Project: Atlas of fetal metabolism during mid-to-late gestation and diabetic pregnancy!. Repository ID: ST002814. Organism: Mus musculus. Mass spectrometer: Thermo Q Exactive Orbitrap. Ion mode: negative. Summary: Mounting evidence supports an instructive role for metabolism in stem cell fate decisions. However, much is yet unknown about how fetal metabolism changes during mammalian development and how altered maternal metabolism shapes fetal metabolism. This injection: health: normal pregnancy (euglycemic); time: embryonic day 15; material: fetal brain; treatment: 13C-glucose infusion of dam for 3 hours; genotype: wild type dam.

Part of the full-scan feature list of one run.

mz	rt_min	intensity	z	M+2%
182.8989	0.21	1.3e5	-	-
184.8950	0.21	4.1e4	-	-
166.0601	0.44	1.9e4	-	-
94.9913	0.67	1.4e4	-	-
182.9984	0.73	3.5e4	-	-
182.9818	0.78	2.7e4	-	-
167.0523	0.78	2.1e4	-	-
154.9458	0.95	2.0e4	-	-
182.9387	1.07	8.7e4	-	-
166.0774	1.07	2.7e4	-	-
182.9927	1.12	7.8e4	-	-
182.9829	1.12	2.7e4	-	-
166.0292	1.18	2.9e4	-	-
166.1101	1.18	2.5e4	-	-
182.9356	1.24	1.5e5	-	-
184.9325	1.24	5.1e4	-	-
569.2625	1.35	1.2e5	-	-
184.9889	1.35	4.5e4	-	-
832.5110	1.40	2.0e5	1	-
773.5349	1.40	1.8e5	1	-
806.4955	1.40	1.8e5	-	-
865.5007	1.40	1.7e5	-	-
760.5136	1.40	1.3e5	-	-
838.5598	1.40	1.1e5	-	-
819.5171	1.40	9.6e4	-	-
183.0304	1.40	8.0e4	-	-
892.5690	1.45	2.3e5	1	-
772.5265	1.45	2.2e5	-	-
864.5386	1.45	2.1e5	1	-
121.3210	1.45	2.1e5	-	-
722.5115	1.45	2.0e5	1	-
182.8964	1.45	1.8e5	-	-
88.0601	1.45	1.2e5	-	-
90.9515	1.45	9.8e4	-	-
714.5061	1.45	9.5e4	-	-
428.2069	1.45	9.3e4	-	-
736.4881	1.45	9.3e4	-	-
367.3570	1.45	9.1e4	-	-
890.5546	1.45	7.1e4	-	-
89.0413	1.45	4.7e4	-	-
688.4904	1.45	4.6e4	-	-
339.3255	1.45	4.2e4	-	-
814.5216	1.50	2.5e5	1	-
326.2693	1.50	1.7e5	-	-
486.5741	1.50	1.5e5	-	-
789.5168	1.50	1.4e5	-	-
331.2636	1.50	1.3e5	-	-
182.8992	1.50	9.0e4	-	-
838.5213	1.50	8.2e4	-	-
671.4539	1.50	7.8e4	-	-
326.1466	1.50	7.4e4	-	-
91.2874	1.50	7.4e4	-	-
87.8372	1.50	7.2e4	-	-
121.5719	1.50	6.6e4	-	-
136.8214	1.50	6.5e4	-	-
303.1986	1.50	6.3e4	-	-
309.1733	1.50	5.8e4	-	-
359.1439	1.50	5.8e4	-	-
421.2249	1.50	5.2e4	-	-
85.1705	1.50	4.8e4	-	-
298.2378	1.55	2.3e5	-	-
227.2905	1.55	2.2e5	-	-
368.2617	1.55	2.1e5	1	-
401.2896	1.55	2.0e5	-	-
469.2475	1.55	2.0e5	-	-
305.2477	1.55	1.4e5	-	-
267.0917	1.55	1.4e5	-	-
182.9878	1.55	1.2e5	-	-
293.1773	1.55	1.1e5	-	-
433.1535	1.55	1.1e5	-	-
91.2426	1.55	1.1e5	-	-
310.3109	1.55	1.1e5	-	-
313.0779	1.55	1.1e5	-	-
295.1228	1.55	1.0e5	-	-
776.5457	1.55	9.9e4	-	-
341.1781	1.55	9.7e4	-	-
70.8159	1.55	8.7e4	-	-
716.5209	1.55	8.7e4	-	-
483.2737	1.55	8.7e4	-	-
485.4219	1.55	8.5e4	-	-
311.2219	1.55	8.3e4	-	-
555.2715	1.55	7.5e4	-	-
897.5992	1.55	7.5e4	-	-
742.5376	1.55	7.4e4	-	-
93.6186	1.55	6.9e4	-	-
269.1313	1.55	5.8e4	-	-
91.0634	1.55	5.8e4	-	-
738.4903	1.59	2.5e5	1	-
255.3382	1.59	2.5e5	-	-
283.3142	1.59	2.2e5	-	-
299.2582	1.59	2.1e5	-	-
186.1123	1.59	2.0e5	-	-
248.0794	1.59	2.0e5	-	-
269.1388	1.59	1.9e5	-	-
894.5833	1.59	1.8e5	1	-
400.3053	1.59	1.7e5	-	-
342.2467	1.59	1.5e5	-	-
356.2797	1.59	1.1e5	-	-
291.1238	1.59	1.0e5	2	-
255.2896	1.59	9.3e4	-	-
